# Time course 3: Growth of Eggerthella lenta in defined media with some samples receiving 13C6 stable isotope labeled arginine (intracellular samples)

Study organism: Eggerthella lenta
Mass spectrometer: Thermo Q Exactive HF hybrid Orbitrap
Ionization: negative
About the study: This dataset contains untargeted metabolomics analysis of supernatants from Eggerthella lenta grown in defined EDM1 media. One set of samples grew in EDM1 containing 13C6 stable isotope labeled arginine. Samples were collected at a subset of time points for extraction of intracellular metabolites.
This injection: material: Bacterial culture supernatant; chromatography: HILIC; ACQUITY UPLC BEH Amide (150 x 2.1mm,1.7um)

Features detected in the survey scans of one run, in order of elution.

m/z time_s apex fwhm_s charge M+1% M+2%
177.9032 611 2.2e4 48 - - -
194.9059 612 1.2e5 23 - - -
99.9258 612 1.1e5 90 - - -
113.9262 612 7.0e4 38 - - -
395.1067 612 5.8e4 4 1 13 -
215.8767 612 2.5e4 26 - - -
412.8837 612 1.8e4 22 - - -
159.9392 612 1.4e4 38 - - -
78.9591 613 1.5e5 28 - - -
116.9511 613 2.0e4 29 - - -
115.9448 613 1.9e4 12 - - -
116.9209 615 1.6e5 22 - - -
116.0718 615 1.5e5 5 - - -
533.0153 615 4.0e4 5 - - -
284.9159 616 2.1e4 22 - - -
266.0039 616 1.5e4 3 - - -
216.9285 617 8.5e4 25 - - -
387.0541 617 2.8e4 13 - - -
336.8879 617 2.0e4 22 - - -
316.8537 619 2.4e4 22 - - -
119.9469 619 2.1e4 12 - - -
199.8511 619 1.5e4 55 - - -
130.0510 620 1.4e5 15 - - -
115.8989 621 1.4e4 13 - - -
146.9607 623 1.6e4 8 - - -
96.9529 624 1.9e4 13 - - -
130.0510 626 1.3e5 5 - - -
278.8990 626 2.5e4 34 - - -
146.9387 628 2.0e5 15 - - -
146.9613 628 3.7e4 8 - - -
164.9272 628 1.7e4 41 - - -
208.9170 630 2.2e4 29 - - -
223.9087 630 1.9e4 43 - - -
316.8972 631 1.6e4 46 - - -
176.9522 631 1.4e4 25 - - -
242.9436 632 5.2e4 44 - - -
175.9595 632 5.1e4 34 - - -
320.8865 632 4.3e4 45 - - -
326.8526 632 1.8e4 41 - - -
294.9151 632 1.7e4 32 - - -
394.8402 632 1.6e4 41 - - -
310.8799 633 2.1e4 22 - - -
171.9318 633 1.5e4 45 - - -
226.9277 634 7.8e4 33 - - -
91.0194 634 4.8e4 16 - - -
248.9097 634 3.7e4 35 - - -
388.8744 634 1.6e4 58 - - -
163.8974 635 4.6e4 45 - - -
146.9613 635 3.6e4 11 - - -
178.9491 635 3.4e4 34 - - -
129.9363 635 3.1e4 42 - - -
372.9018 635 2.0e4 28 - - -
165.8945 635 1.8e4 37 - - -
378.8679 635 1.4e4 21 - - -
117.9287 635 8.4e4 45 - - -
304.9144 637 4.9e4 26 - - -
191.9464 637 2.7e4 44 - - -
116.9210 639 5.9e4 28 - - -
130.0510 640 1.4e5 5 - - -
176.9603 640 2.0e4 35 - - -
91.0070 640 1.9e4 16 - - -
174.9263 641 3.5e4 43 - - -
132.8679 643 1.0e5 20 - - -
146.9613 643 2.9e4 7 - - -
78.9591 644 9.3e4 8 - - -
192.9001 644 2.5e4 57 - - -
310.9313 644 2.0e4 34 - - -
174.9131 644 2.0e4 14 - - -
212.0187 644 1.5e4 59 - - -
130.0510 644 1.4e5 4 - - -
132.8679 646 1.1e5 3 - - -
132.8679 648 1.2e5 3 - - -
78.9591 649 8.7e4 6 - - -
130.0510 650 1.4e5 10 - - -
146.9612 650 2.6e4 9 - - -
202.9291 652 4.8e4 61 - - -
78.9591 654 8.6e4 9 - - -
90.9885 655 3.6e4 6 - - -
130.0510 657 1.4e5 19 - - -
132.8679 657 1.3e5 8 - - -
91.0192 657 4.1e4 4 - - -
285.9087 658 3.1e4 26 - - -
239.9032 659 2.4e4 24 - - -
96.9529 659 1.4e4 14 - - -
91.0193 663 4.1e4 4 - - -
61.9970 663 2.3e4 4 - - -
96.9872 663 1.4e4 19 - - -
78.9591 664 8.0e4 6 - - -
91.0201 666 4.0e4 13 - - -
116.0717 668 1.4e5 7 - - -
78.9591 669 7.2e4 6 - - -
146.9984 669 1.5e4 23 - - -
91.0191 671 4.6e4 7 - - -
116.0717 672 1.4e5 9 - - -
61.9870 674 1.9e4 8 - - -
116.0720 677 1.2e5 5 - - -
115.9207 682 1.7e5 23 - - -
129.9758 683 7.6e4 65 - - -
130.0510 684 1.3e5 12 - - -
116.0720 688 1.4e5 3 - - -
